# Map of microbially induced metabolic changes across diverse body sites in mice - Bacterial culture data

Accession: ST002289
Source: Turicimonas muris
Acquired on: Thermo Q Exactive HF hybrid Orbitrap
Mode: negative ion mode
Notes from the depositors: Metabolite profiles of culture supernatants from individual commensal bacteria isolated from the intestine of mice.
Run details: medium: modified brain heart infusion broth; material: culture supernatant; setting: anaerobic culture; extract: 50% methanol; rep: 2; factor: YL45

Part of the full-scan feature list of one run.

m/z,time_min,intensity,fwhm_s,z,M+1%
112.963,6.59,1.5e5,3,-,-
213.123,6.59,1.4e5,6,1,11
128.959,6.62,1.3e6,32,-,-
398.090,6.63,1.9e5,31,1,13
113.007,6.63,1.4e5,5,-,-
155.873,6.64,8.3e5,15,-,-
157.871,6.64,3.5e5,14,-,-
157.870,6.64,2.4e5,14,-,-
261.123,6.64,1.3e5,5,1,16
159.869,6.64,1.1e5,13,-,-
238.931,6.65,6.3e5,3,-,-
306.918,6.65,4.2e5,3,-,-
240.928,6.65,1.9e5,3,-,-
322.891,6.65,1.6e5,3,-,-
224.802,6.65,1.5e5,11,-,-
374.905,6.65,1.5e5,3,-,-
254.904,6.65,1.4e5,3,-,-
308.915,6.65,1.2e5,3,-,-
180.899,6.66,2.4e5,19,-,-
118.930,6.66,2.3e5,8,-,-
183.847,6.66,1.1e5,2,-,-
205.839,6.67,3.3e5,8,-,-
207.836,6.67,2.7e5,8,-,-
125.873,6.67,1.1e5,8,-,-
197.807,6.68,7.7e6,7,1,2
195.810,6.68,6.1e6,5,1,2
201.801,6.68,7.4e5,7,1,2
193.815,6.68,3.6e5,5,-,-
330.752,6.68,1.2e5,8,-,-
150.886,6.69,1.4e6,8,-,-
266.802,6.69,8.4e5,8,-,-
282.776,6.69,3.3e5,8,-,-
166.860,6.69,2.2e5,7,-,-
344.729,6.69,1.8e5,8,-,-
224.818,6.69,1.5e5,8,-,-
340.735,6.69,1.1e5,8,-,-
92.928,6.70,1.5e7,11,-,-
94.925,6.70,1.0e7,11,-,-
152.883,6.70,1.3e6,9,-,-
108.901,6.70,1.0e6,9,-,-
208.844,6.70,6.0e5,8,-,-
286.770,6.70,3.6e5,8,-,-
326.758,6.70,3.5e5,8,-,-
226.815,6.70,2.0e5,8,-,-
168.857,6.70,1.9e5,8,-,-
342.732,6.70,1.9e5,8,-,-
268.800,6.71,1.3e6,9,-,-
270.797,6.71,8.5e5,9,-,-
210.841,6.71,7.3e5,8,-,-
110.899,6.71,6.7e5,10,-,-
132.867,6.71,6.0e5,9,-,-
154.880,6.71,4.4e5,9,-,-
134.864,6.71,3.4e5,9,-,-
328.755,6.71,2.5e5,8,-,-
400.690,6.71,1.3e5,8,-,-
386.713,6.71,1.3e5,8,-,-
402.687,6.71,1.1e5,8,-,-
160.841,6.72,1.5e7,8,-,-
162.838,6.72,1.4e7,8,1,2
96.922,6.72,1.7e6,11,-,-
158.846,6.72,9.6e5,8,-,-
284.773,6.72,5.8e5,8,-,-
166.832,6.72,4.8e5,8,1,2
212.838,6.72,3.4e5,9,-,-
161.842,6.72,3.3e5,8,-,-
320.074,6.72,3.2e5,13,1,11
272.794,6.72,2.8e5,8,-,-
134.865,6.72,2.1e5,9,-,-
215.032,6.72,1.9e5,9,1,7
324.761,6.72,1.8e5,8,-,-
384.716,6.72,1.4e5,9,-,-
164.071,6.75,1.4e6,6,1,8
232.058,6.75,2.3e5,5,1,9
229.118,6.77,1.2e5,4,1,12
233.103,6.78,4.8e5,6,1,11
269.080,6.78,4.7e5,5,1,10
201.123,6.80,4.2e5,6,-,-
118.930,6.81,1.8e5,8,-,-
102.956,6.82,4.5e6,18,1,1
257.077,6.82,6.6e5,4,1,9
220.870,6.82,2.2e5,14,-,-
218.873,6.82,2.2e5,14,-,-
278.828,6.82,2.2e5,14,-,-
286.860,6.82,2.0e5,8,-,-
288.857,6.82,1.8e5,8,-,-
276.831,6.82,1.7e5,14,-,-
160.915,6.82,1.6e5,15,-,-
130.087,6.83,2.0e6,12,1,6
170.870,6.83,2.1e5,14,-,-
230.899,6.83,1.8e5,10,-,-
126.880,6.83,1.6e5,14,-,-
172.867,6.83,1.3e5,15,-,-
255.959,6.83,1.1e5,3,-,-
383.228,6.85,7.4e5,5,1,18
228.902,6.85,3.0e5,10,-,-
265.987,6.85,1.1e5,7,-,-
198.074,6.86,4.5e5,10,1,6
296.889,6.87,2.6e5,8,1,3
170.943,6.89,3.5e5,12,-,-
172.940,6.89,1.1e5,12,-,-
168.066,6.90,3.0e5,22,-,-
238.930,6.91,6.1e5,10,1,3
306.918,6.91,4.9e5,9,1,4
374.905,6.91,2.1e5,8,1,6
134.864,6.91,1.9e5,9,-,-
57.975,6.91,1.7e5,33,-,-
322.891,6.91,1.1e5,9,-,-
528.280,6.94,3.4e5,9,1,26
276.016,6.94,1.5e5,10,1,7
113.988,6.96,3.9e5,27,-,-
112.985,6.97,1.9e7,27,1,0
248.959,6.97,2.4e6,16,1,4
180.972,6.97,1.8e6,18,1,3
316.946,6.97,1.4e6,13,1,4
384.933,6.97,5.9e5,11,1,7
201.123,6.97,4.9e5,35,1,9
264.933,6.97,3.4e5,18,1,4
332.920,6.97,3.3e5,15,1,4
452.921,6.97,2.9e5,11,1,9
400.907,6.97,2.1e5,13,1,7
520.908,6.97,1.4e5,7,1,8
468.894,6.97,1.4e5,11,1,9
269.111,6.97,1.2e5,20,1,13
326.902,6.98,1.5e5,26,1,6
394.889,6.98,1.2e5,19,1,6
124.007,6.99,4.6e5,5,1,2
191.994,6.99,1.2e5,5,-,-
91.003,7.01,5.2e5,69,-,-
114.989,7.01,1.6e5,25,-,-
271.069,7.03,1.3e6,5,1,12
203.082,7.03,9.3e5,5,1,11
339.056,7.03,6.3e5,5,1,13
407.043,7.03,2.2e5,5,1,14
287.042,7.03,1.6e5,5,1,10
475.030,7.03,1.1e5,5,1,16
355.030,7.03,1.1e5,5,1,10
113.007,7.04,1.1e5,3,-,-
157.871,7.07,2.1e5,15,-,-
258.914,7.07,1.8e5,29,-,-
207.088,7.11,2.3e5,7,1,8
148.043,7.12,1.5e6,5,1,6
216.030,7.12,1.4e6,5,1,6
252.145,7.12,4.8e5,5,1,10
284.017,7.12,3.2e5,5,1,7
298.150,7.12,1.6e5,5,1,11
352.004,7.12,1.5e5,5,1,8
178.880,7.21,2.7e5,14,1,2
398.090,7.21,2.6e5,50,-,-
247.808,7.21,1.6e5,14,-,-
157.871,7.22,2.8e5,15,-,-
91.003,7.23,4.4e5,4,-,-
157.871,7.23,1.9e5,52,1,2
190.928,7.26,8.7e5,42,1,3
215.066,7.26,7.2e5,7,1,8
283.053,7.26,1.8e5,7,1,7
499.202,7.29,1.3e5,7,1,24
155.873,7.31,7.2e5,22,-,-
243.061,7.31,2.7e5,6,1,8
146.938,7.33,5.2e5,43,1,2
91.003,7.33,4.4e5,8,-,-
286.176,7.33,2.3e5,5,1,13
231.134,7.37,2.3e5,8,1,10
235.108,7.39,3.1e5,5,1,12
184.058,7.41,3.0e5,7,1,5
262.001,7.41,1.3e5,7,1,6
279.134,7.41,1.1e5,5,1,12
180.066,7.42,1.1e6,5,1,10
248.053,7.42,9.5e5,5,1,11
116.071,7.42,6.8e5,7,1,5
126.904,7.42,3.8e5,40,-,-
316.040,7.42,2.1e5,5,1,9
57.975,7.42,1.4e5,11,-,-
264.027,7.42,1.4e5,5,1,10
387.113,7.43,3.5e5,8,1,13
320.160,7.43,1.1e5,5,1,17
330.202,7.47,2.4e5,9,1,15
91.003,7.48,4.7e5,16,-,-
252.145,7.50,3.6e5,5,1,12
298.151,7.50,2.5e5,5,1,13
162.076,7.50,1.7e5,5,1,5
305.016,7.55,4.2e5,3,1,9
330.103,7.56,1.5e6,68,1,11
178.880,7.60,2.4e5,20,1,2
247.808,7.60,1.6e5,19,-,-
248.959,7.63,4.1e5,14,1,4
316.946,7.63,2.0e5,11,1,5
560.273,7.66,2.7e5,5,1,25
187.108,7.72,1.7e6,5,1,8
255.095,7.72,2.9e5,5,1,9
219.080,7.74,1.4e5,4,1,6
291.145,7.75,1.2e5,5,1,13
221.092,7.76,3.7e5,5,1,11
244.129,7.76,1.9e5,4,1,10
217.118,7.77,9.4e5,8,1,9
231.134,7.77,9.3e5,4,1,11
273.155,7.77,5.7e5,5,1,10
319.161,7.77,3.1e5,5,1,11
285.105,7.77,1.1e5,8,1,11
251.102,7.80,1.3e5,6,-,-
489.233,7.81,1.1e5,5,1,25
